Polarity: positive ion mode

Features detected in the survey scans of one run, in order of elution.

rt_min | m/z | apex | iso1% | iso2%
7.11 | 570.470 | 4.0e3 | - | -
7.12 | 441.297 | 1.0e4 | - | -
7.12 | 123.040 | 5.4e3 | - | -
7.12 | 297.240 | 4.9e3 | - | -
7.13 | 503.245 | 3.3e4 | - | -
7.13 | 514.304 | 6.4e3 | 56 | -
7.13 | 566.258 | 5.0e3 | - | -
7.13 | 724.531 | 4.3e3 | - | -
7.13 | 565.260 | 3.9e3 | - | -
7.13 | 475.283 | 2.0e4 | - | -
7.13 | 508.747 | 1.5e4 | - | -
7.13 | 265.656 | 7.2e3 | 45 | -
7.13 | 336.326 | 7.2e3 | - | -
7.13 | 527.817 | 5.4e3 | - | -
7.13 | 445.794 | 4.0e3 | 36 | -
7.14 | 474.789 | 1.2e4 | 22 | -
7.14 | 482.804 | 4.8e3 | - | -
7.14 | 400.270 | 3.8e3 | - | -
7.14 | 548.339 | 1.6e4 | 53 | -
7.14 | 385.265 | 1.4e4 | - | -
7.14 | 437.780 | 1.1e4 | 54 | -
7.14 | 708.482 | 8.8e3 | - | -
7.14 | 425.477 | 8.6e3 | - | -
7.14 | 403.488 | 7.0e3 | - | -
7.14 | 422.263 | 6.8e3 | - | -
7.14 | 556.349 | 4.3e3 | 58 | -
7.15 | 237.222 | 3.0e4 | 15 | -
7.15 | 184.113 | 2.9e4 | 20 | -
7.15 | 413.220 | 2.6e4 | 21 | -
7.15 | 329.268 | 2.6e4 | 18 | -
7.15 | 487.237 | 2.2e4 | - | -
7.15 | 454.389 | 1.9e4 | 28 | -
7.15 | 495.811 | 1.6e4 | 54 | -
7.15 | 458.802 | 1.5e4 | 53 | -
7.15 | 344.262 | 1.4e4 | 20 | -
7.15 | 367.195 | 1.4e4 | 21 | -
7.15 | 219.210 | 1.2e4 | 17 | -
7.15 | 441.239 | 9.4e3 | 27 | -
7.15 | 293.224 | 7.3e3 | - | -
7.15 | 385.754 | 6.1e3 | - | -
